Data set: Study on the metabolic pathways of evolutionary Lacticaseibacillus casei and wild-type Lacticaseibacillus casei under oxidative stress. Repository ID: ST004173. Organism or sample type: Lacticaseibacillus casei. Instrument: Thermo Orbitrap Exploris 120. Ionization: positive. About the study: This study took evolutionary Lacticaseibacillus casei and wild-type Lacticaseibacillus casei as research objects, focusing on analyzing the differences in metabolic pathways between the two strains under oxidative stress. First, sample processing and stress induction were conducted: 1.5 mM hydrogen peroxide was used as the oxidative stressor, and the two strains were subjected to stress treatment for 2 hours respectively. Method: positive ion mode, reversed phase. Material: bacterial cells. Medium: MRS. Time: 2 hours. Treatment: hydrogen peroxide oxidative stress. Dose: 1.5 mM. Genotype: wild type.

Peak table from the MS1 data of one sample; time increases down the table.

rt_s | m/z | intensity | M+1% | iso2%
32 | 91.0237 | 2.0e6 | - | -
32 | 251.1602 | 2.0e6 | - | -
32 | 84.0808 | 1.2e7 | - | -
32 | 102.5708 | 1.0e7 | - | -
32 | 109.5786 | 4.9e6 | - | -
32 | 138.0894 | 3.5e6 | - | -
32 | 117.5761 | 3.0e6 | - | -
32 | 133.5842 | 2.9e6 | - | -
32 | 195.6210 | 2.9e6 | - | -
32 | 192.9762 | 2.8e6 | - | -
32 | 146.0868 | 2.4e6 | - | -
32 | 124.5839 | 2.0e6 | - | -
32 | 218.1499 | 1.4e7 | 9 | -
32 | 234.1449 | 6.3e6 | 11 | -
32 | 129.5761 | 4.1e6 | - | -
32 | 261.1558 | 3.9e6 | - | -
32 | 145.0972 | 2.6e6 | - | -
32 | 131.0815 | 2.5e6 | - | -
32 | 153.0946 | 1.9e6 | - | -
32 | 232.1404 | 1.4e7 | 8 | -
32 | 265.1758 | 9.2e6 | 21 | -
32 | 276.1555 | 5.8e6 | 12 | -
32 | 248.1605 | 5.8e6 | 15 | -
32 | 116.5739 | 4.5e6 | - | -
32 | 175.0896 | 3.4e6 | - | -
32 | 243.1088 | 2.9e6 | - | -
32 | 168.0817 | 2.8e6 | - | -
32 | 115.5786 | 2.2e6 | - | -
32 | 262.1505 | 2.1e6 | - | -
32 | 122.5865 | 2.0e6 | - | -
33 | 163.1078 | 1.3e7 | 8 | -
33 | 295.1502 | 1.1e7 | 12 | 7
33 | 213.0982 | 9.0e6 | - | -
33 | 231.0653 | 6.5e6 | - | -
33 | 146.0813 | 6.1e6 | - | -
33 | 121.0685 | 6.0e6 | - | -
33 | 114.0606 | 5.2e6 | - | -
33 | 227.1139 | 4.4e6 | - | -
33 | 129.1023 | 4.3e6 | - | -
33 | 115.0866 | 3.7e6 | - | -
33 | 107.0528 | 3.6e6 | - | -
33 | 325.1609 | 3.5e6 | - | -
33 | 262.1401 | 3.4e6 | - | -
33 | 275.1715 | 3.3e6 | 13 | -
33 | 212.1030 | 3.1e6 | - | -
33 | 278.1349 | 2.5e6 | - | -
33 | 148.1103 | 2.3e6 | - | -
33 | 137.0760 | 1.9e6 | - | -
33 | 116.0707 | 1.2e7 | - | -
33 | 215.0877 | 9.0e6 | 11 | 14
33 | 241.1296 | 4.0e6 | - | -
33 | 333.1770 | 2.2e6 | - | -
33 | 201.0723 | 2.0e6 | - | -
33 | 246.0407 | 2.0e6 | - | -
33 | 112.0869 | 1.9e6 | - | -
33 | 315.1881 | 2.2e6 | - | -
33 | 175.1086 | 2.0e6 | - | -
33 | 292.1980 | 2.0e6 | - | -
33 | 122.0577 | 1.9e6 | - | -
34 | 185.0896 | 2.2e6 | - | -
34 | 331.1478 | 7.3e6 | 12 | -
34 | 359.1650 | 3.1e6 | - | -
34 | 427.1518 | 2.5e6 | - | -
34 | 365.1885 | 2.4e6 | - | -
34 | 155.0791 | 1.9e6 | - | -
34 | 327.0517 | 1.1e7 | 9 | -
34 | 259.0642 | 8.1e6 | 7 | -
34 | 178.0588 | 7.8e6 | - | -
34 | 395.0392 | 4.4e6 | 13 | -
34 | 177.0611 | 3.1e6 | - | -
34 | 353.1297 | 2.7e6 | - | -
34 | 455.1582 | 2.3e6 | - | -
34 | 193.0349 | 2.3e6 | - | -
34 | 343.0257 | 1.1e7 | 9 | 6
34 | 275.0381 | 6.6e6 | - | -
34 | 411.0132 | 4.9e6 | - | -
34 | 479.0007 | 4.3e6 | - | -
34 | 223.0246 | 3.7e6 | - | -
34 | 463.0267 | 2.7e6 | - | -
34 | 194.0327 | 2.5e6 | - | -
34 | 614.9754 | 2.3e6 | - | -
34 | 531.0142 | 2.2e6 | - | -
34 | 347.1219 | 2.2e6 | - | -
34 | 185.0687 | 2.1e6 | - | -
35 | 200.0407 | 6.6e6 | - | -
35 | 358.9996 | 5.3e6 | - | -
35 | 546.9880 | 3.8e6 | - | -
35 | 494.9746 | 3.5e6 | - | -
35 | 426.9871 | 3.2e6 | - | -
35 | 562.9618 | 2.7e6 | - | -
35 | 291.0121 | 2.7e6 | - | -
35 | 630.9492 | 2.3e6 | - | -
35 | 698.9365 | 2.0e6 | - | -
35 | 718.8380 | 2.0e6 | - | -
35 | 268.0282 | 1.9e6 | - | -
35 | 351.9896 | 1.8e6 | - | -
35 | 446.8879 | 1.4e7 | 7 | 7
35 | 310.9130 | 1.3e7 | - | -
35 | 371.0318 | 1.0e7 | 9 | 7
35 | 530.8495 | 9.3e6 | 8 | 15
35 | 189.1598 | 8.0e6 | 11 | -
35 | 514.8755 | 7.9e6 | 10 | 10
35 | 362.9266 | 7.1e6 | - | -
35 | 188.1758 | 6.9e6 | 11 | -
35 | 355.0579 | 6.7e6 | 10 | -
35 | 598.8370 | 6.6e6 | 10 | 15
35 | 430.9140 | 6.0e6 | - | -
35 | 216.0146 | 5.4e6 | - | -
35 | 582.8632 | 5.3e6 | - | -
35 | 666.8247 | 5.2e6 | - | -
35 | 439.0193 | 4.7e6 | 11 | -
35 | 574.9945 | 4.2e6 | - | -
35 | 682.7986 | 4.1e6 | - | -
35 | 294.9390 | 4.1e6 | - | -
35 | 498.9015 | 3.3e6 | - | -
35 | 491.0328 | 3.2e6 | - | -
35 | 734.8122 | 3.2e6 | - | -
35 | 650.8508 | 3.1e6 | - | -
35 | 559.0204 | 2.5e6 | - | -
35 | 726.9433 | 2.4e6 | - | -
35 | 818.7737 | 2.3e6 | - | -
35 | 802.7993 | 2.3e6 | - | -
35 | 566.8891 | 2.2e6 | - | -
35 | 794.9306 | 2.1e6 | - | -
35 | 274.8734 | 1.4e7 | - | -
35 | 202.0686 | 1.2e7 | 6 | -
35 | 326.8870 | 1.2e7 | - | -
35 | 478.8359 | 9.9e6 | - | -
35 | 190.9120 | 9.9e6 | - | -
35 | 410.8484 | 9.1e6 | 5 | 22
35 | 106.9506 | 8.9e6 | - | -
35 | 303.0444 | 8.2e6 | - | -
35 | 287.0704 | 8.1e6 | - | -
35 | 546.8234 | 6.7e6 | - | -
35 | 387.0058 | 6.1e6 | 11 | 18
35 | 614.8111 | 6.0e6 | 11 | 18
35 | 251.0308 | 6.0e6 | - | -
35 | 342.8609 | 5.9e6 | - | -
35 | 179.0904 | 5.8e6 | - | -
35 | 507.0068 | 4.7e6 | 15 | -
35 | 522.9808 | 4.7e6 | - | -
35 | 124.9227 | 4.6e6 | - | -
35 | 590.9683 | 4.5e6 | - | -
35 | 494.8097 | 4.1e6 | - | -
35 | 454.9933 | 3.6e6 | - | -
35 | 562.7973 | 3.5e6 | - | -
35 | 750.7860 | 3.3e6 | - | -
35 | 423.0453 | 3.2e6 | - | -
35 | 658.9559 | 3.2e6 | - | -
35 | 642.9823 | 3.1e6 | - | -
35 | 426.8224 | 3.0e6 | - | -
35 | 371.2128 | 2.9e6 | - | -
35 | 630.7849 | 2.9e6 | - | -
35 | 698.7725 | 2.9e6 | - | -
35 | 276.8714 | 2.8e6 | - | -
35 | 606.9421 | 2.8e6 | - | -
35 | 674.9298 | 2.5e6 | - | -
35 | 766.7603 | 2.5e6 | - | -
35 | 538.9546 | 2.4e6 | - | -
35 | 480.8342 | 2.3e6 | - | -
35 | 742.9180 | 2.1e6 | - | -
35 | 290.8474 | 2.0e6 | - | -
35 | 834.7473 | 2.0e6 | - | -
35 | 710.9694 | 2.0e6 | - | -
36 | 218.0426 | 9.1e6 | - | -
36 | 349.2308 | 4.2e6 | - | -
36 | 319.0184 | 3.4e6 | - | -
36 | 196.0483 | 2.6e6 | - | -
36 | 359.1536 | 2.3e6 | - | -
36 | 265.1118 | 5.4e6 | 14 | -
36 | 248.8915 | 3.8e6 | - | -
36 | 301.9628 | 3.4e6 | - | -
36 | 271.9521 | 3.3e6 | - | -
36 | 316.8789 | 3.0e6 | - | -
36 | 332.8530 | 3.0e6 | 31 | -
36 | 357.2498 | 2.8e6 | - | -
36 | 264.8653 | 2.6e6 | - | -
36 | 120.0033 | 2.6e6 | - | -
36 | 135.9772 | 2.0e6 | - | -
36 | 287.9261 | 1.9e6 | - | -
36 | 317.9367 | 1.9e6 | - | -
36 | 255.9781 | 1.9e6 | - | -
36 | 232.9175 | 1.8e6 | - | -
36 | 180.9040 | 1.2e7 | - | -
36 | 196.8779 | 9.2e6 | - | -
36 | 192.9987 | 6.3e6 | - | -
36 | 165.9877 | 3.4e6 | - | -
36 | 150.0139 | 3.2e6 | - | -
36 | 317.0600 | 2.9e6 | - | -
36 | 164.9301 | 2.7e6 | - | -
36 | 181.9617 | 2.6e6 | - | -
36 | 302.2440 | 1.9e6 | - | -
36 | 432.2218 | 7.5e6 | - | -
36 | 142.9481 | 6.5e6 | - | -
36 | 158.9220 | 6.4e6 | - | -
36 | 176.1161 | 5.8e6 | - | -
36 | 177.0247 | 5.5e6 | - | -
36 | 262.9070 | 5.3e6 | - | -
36 | 158.0924 | 3.8e6 | - | -
36 | 178.0086 | 3.4e6 | - | -
36 | 174.8961 | 3.1e6 | - | -
36 | 123.5943 | 2.8e6 | - | -
36 | 295.0779 | 2.8e6 | - | -
36 | 294.8547 | 2.7e6 | - | -
36 | 189.1346 | 2.3e6 | - | -
36 | 157.1086 | 2.0e6 | - | -
37 | 155.0427 | 1.3e7 | - | -
37 | 323.0115 | 1.0e7 | - | -
37 | 329.1932 | 9.5e6 | - | -
37 | 102.0549 | 9.5e6 | - | -
37 | 219.0265 | 9.4e6 | - | -
37 | 88.0393 | 9.1e6 | - | -
37 | 162.0761 | 7.6e6 | - | -
37 | 180.0867 | 6.1e6 | 8 | -
37 | 278.8809 | 5.8e6 | - | -
37 | 171.0167 | 5.4e6 | - | -
37 | 290.1458 | 5.3e6 | - | -
37 | 255.1451 | 4.9e6 | - | -
37 | 246.1812 | 4.9e6 | 9 | -
37 | 347.1674 | 4.1e6 | - | -
37 | 274.0898 | 4.1e6 | - | -
37 | 303.1776 | 4.1e6 | - | -
37 | 244.1655 | 4.1e6 | - | -
37 | 361.1832 | 3.9e6 | - | -
37 | 261.1558 | 3.9e6 | - | -
37 | 319.1612 | 3.5e6 | - | -
37 | 192.0243 | 3.3e6 | - | -
37 | 304.1616 | 3.3e6 | - | -
37 | 246.1561 | 3.2e6 | - | -
37 | 238.0452 | 3.1e6 | - | -
37 | 224.1128 | 3.0e6 | - | -
37 | 126.0662 | 2.9e6 | - | -
37 | 260.0741 | 2.8e6 | - | -
37 | 290.0847 | 2.4e6 | - | -
37 | 136.5895 | 2.3e6 | - | -
37 | 191.1138 | 2.2e6 | - | -
37 | 347.2037 | 2.0e6 | - | -
37 | 290.0013 | 2.0e6 | - | -
37 | 290.0641 | 2.0e6 | - | -
37 | 74.0601 | 1.3e7 | - | -
37 | 364.1214 | 1.2e7 | 17 | -
37 | 274.1873 | 7.3e6 | - | -
37 | 165.1002 | 7.1e6 | 14 | -
37 | 225.0981 | 6.4e6 | - | -
37 | 204.0978 | 4.7e6 | - | -
37 | 380.0952 | 4.6e6 | - | -
37 | 188.0351 | 4.5e6 | - | -
37 | 216.1342 | 4.1e6 | - | -
37 | 383.1160 | 4.1e6 | - | -
37 | 170.0423 | 3.9e6 | - | -
37 | 117.1022 | 3.8e6 | - | -
37 | 365.6958 | 3.1e6 | - | -
37 | 243.1449 | 3.0e6 | - | -
37 | 318.1295 | 2.7e6 | - | -
37 | 253.1293 | 2.6e6 | - | -
37 | 233.1244 | 2.4e6 | - | -
37 | 238.1292 | 2.2e6 | - | -
37 | 321.1405 | 2.2e6 | - | -
37 | 204.0090 | 2.2e6 | - | -
37 | 261.1190 | 2.2e6 | - | -
37 | 279.1549 | 2.1e6 | - | -
37 | 268.1027 | 1.2e7 | - | -
37 | 295.1135 | 1.2e7 | - | -
37 | 186.1237 | 1.1e7 | 11 | -
37 | 115.0865 | 8.1e6 | 11 | -
37 | 184.0728 | 7.4e6 | - | -
37 | 250.0921 | 7.1e6 | - | -
37 | 238.0920 | 6.3e6 | - | -
37 | 116.0342 | 5.7e6 | - | -
37 | 216.0630 | 4.6e6 | - | -
37 | 277.1395 | 3.7e6 | - | -
37 | 689.2113 | 3.7e6 | 32 | -
37 | 137.5973 | 2.9e6 | - | -
37 | 216.0866 | 2.5e6 | - | -
37 | 91.0520 | 2.2e6 | - | -
37 | 221.0768 | 2.0e6 | - | -
37 | 325.1605 | 2.0e6 | - | -
38 | 132.0655 | 1.2e7 | 10 | 20
38 | 203.1502 | 6.7e6 | - | -
38 | 159.0764 | 5.6e6 | - | -
38 | 74.0237 | 4.0e6 | - | -
38 | 207.0974 | 3.2e6 | - | -
38 | 814.2833 | 3.1e6 | 26 | -
38 | 278.0870 | 2.4e6 | - | -
38 | 376.1463 | 2.1e6 | - | -
38 | 105.0677 | 1.9e6 | - | -
38 | 115.0866 | 1.3e7 | 7 | -
38 | 248.1128 | 1.2e7 | 10 | -
38 | 177.0869 | 1.1e7 | - | -
38 | 191.0662 | 6.0e6 | - | -
38 | 652.2297 | 5.0e6 | 26 | -
38 | 112.0505 | 3.9e6 | - | -
38 | 149.0268 | 3.1e6 | - | -
38 | 253.0933 | 2.8e6 | - | -
38 | 149.0575 | 2.5e6 | - | -
38 | 270.1184 | 2.1e6 | - | -
38 | 75.0263 | 2.0e6 | - | -
38 | 338.1558 | 2.0e6 | - | -
38 | 756.2768 | 1.9e6 | - | -
38 | 189.0870 | 1.0e7 | 10 | -
38 | 230.1135 | 7.4e6 | - | -
38 | 264.1077 | 7.1e6 | - | -
38 | 275.1350 | 4.6e6 | - | -
38 | 296.0977 | 3.9e6 | - | -
38 | 248.0877 | 3.8e6 | - | -
38 | 282.0870 | 3.4e6 | 26 | -
38 | 247.1401 | 2.9e6 | - | -
38 | 594.2241 | 2.2e6 | - | -
38 | 238.1166 | 2.2e6 | - | -
38 | 401.1237 | 1.9e6 | - | -
38 | 235.1652 | 1.4e7 | 11 | -
38 | 325.1131 | 8.1e6 | 12 | -
38 | 229.1295 | 6.1e6 | 15 | -
38 | 239.1137 | 2.8e6 | - | -
38 | 264.1187 | 2.5e6 | - | -
38 | 274.1272 | 2.3e6 | - | -
39 | 203.1026 | 9.0e6 | - | -
39 | 235.0925 | 8.9e6 | 11 | -
39 | 292.1027 | 8.4e6 | 17 | -
39 | 244.1403 | 6.8e6 | - | -
39 | 187.0713 | 5.8e6 | - | -
39 | 221.1132 | 4.0e6 | - | -
39 | 271.1513 | 2.8e6 | - | -
39 | 303.2027 | 1.9e6 | - | -
39 | 88.0757 | 1.1e7 | - | -
39 | 70.0651 | 1.0e7 | - | -
39 | 490.1767 | 8.6e6 | - | -
39 | 390.1620 | 7.3e6 | 16 | -
39 | 219.0475 | 6.8e6 | - | -
39 | 225.0158 | 5.8e6 | - | -
39 | 432.1712 | 5.2e6 | 17 | -
39 | 603.1536 | 4.9e6 | 21 | -
39 | 193.6235 | 4.6e6 | 17 | -
39 | 372.2242 | 4.2e6 | - | -
39 | 231.6228 | 3.7e6 | 22 | -
39 | 186.6156 | 3.7e6 | - | -
39 | 127.0390 | 3.5e6 | - | -
39 | 294.6403 | 3.1e6 | - | -
39 | 290.0758 | 3.1e6 | 28 | -
39 | 527.1586 | 3.0e6 | - | -
39 | 144.0656 | 2.8e6 | - | -
39 | 476.1611 | 2.8e6 | - | -
39 | 462.1817 | 2.8e6 | 23 | -
39 | 163.0601 | 2.6e6 | - | -
39 | 339.1397 | 2.4e6 | - | -
39 | 527.9128 | 2.4e6 | - | -
39 | 178.0710 | 2.0e6 | - | -
39 | 184.0639 | 2.0e6 | - | -
39 | 423.0899 | 1.9e6 | - | -
39 | 462.2381 | 1.9e6 | - | -
39 | 236.1128 | 1.8e6 | - | -
39 | 489.1929 | 7.5e6 | 16 | -
39 | 145.0495 | 5.7e6 | - | -
39 | 367.1350 | 5.2e6 | 23 | -
39 | 259.1708 | 4.8e6 | - | -
39 | 441.1004 | 4.3e6 | 15 | -
39 | 353.1668 | 3.7e6 | - | -
39 | 547.1981 | 3.7e6 | 26 | -
39 | 134.0812 | 3.2e6 | - | -
39 | 448.1669 | 2.2e6 | - | -
39 | 193.6109 | 2.1e6 | - | -
39 | 512.0226 | 2.0e6 | - | -
39 | 414.0456 | 2.0e6 | - | -
39 | 312.1291 | 1.8e6 | - | -
39 | 306.0486 | 1.0e7 | 9 | -
39 | 279.0475 | 5.7e6 | - | -
39 | 85.0284 | 5.7e6 | - | -
39 | 138.0550 | 5.6e6 | - | -
39 | 336.1402 | 5.3e6 | 13 | -
39 | 136.0427 | 4.5e6 | - | -
39 | 416.2255 | 3.8e6 | - | -
39 | 360.1502 | 3.2e6 | - | -
39 | 429.9355 | 2.6e6 | - | -
39 | 146.1176 | 2.3e6 | - | -
39 | 386.2396 | 1.8e6 | - | -
40 | 381.0795 | 1.4e7 | 14 | 6
40 | 208.6162 | 9.0e6 | 17 | -
40 | 292.1139 | 8.1e6 | 16 | -
40 | 309.1294 | 6.2e6 | - | -
40 | 191.1026 | 4.8e6 | - | -
40 | 218.1247 | 3.8e6 | - | -
40 | 356.0759 | 3.5e6 | - | -
40 | 377.1305 | 2.8e6 | - | -
40 | 207.6210 | 2.7e6 | - | -
40 | 140.0108 | 2.5e6 | - | -
40 | 97.0284 | 2.4e6 | - | -
40 | 458.1867 | 2.3e6 | - | -
40 | 319.1246 | 2.2e6 | - | -
40 | 117.0679 | 1.9e6 | - | -
40 | 524.1647 | 1.9e6 | - | -
40 | 249.1081 | 8.6e6 | 13 | -
40 | 332.1563 | 3.4e6 | - | -
40 | 198.0874 | 2.8e6 | - | -
40 | 329.1569 | 1.1e7 | 21 | -
40 | 344.1010 | 5.2e6 | - | -
40 | 231.0975 | 4.7e6 | - | -
40 | 134.1176 | 4.0e6 | - | -
40 | 234.1080 | 3.1e6 | - | -
41 | 255.1452 | 6.4e6 | - | -
41 | 233.0632 | 4.2e6 | - | -
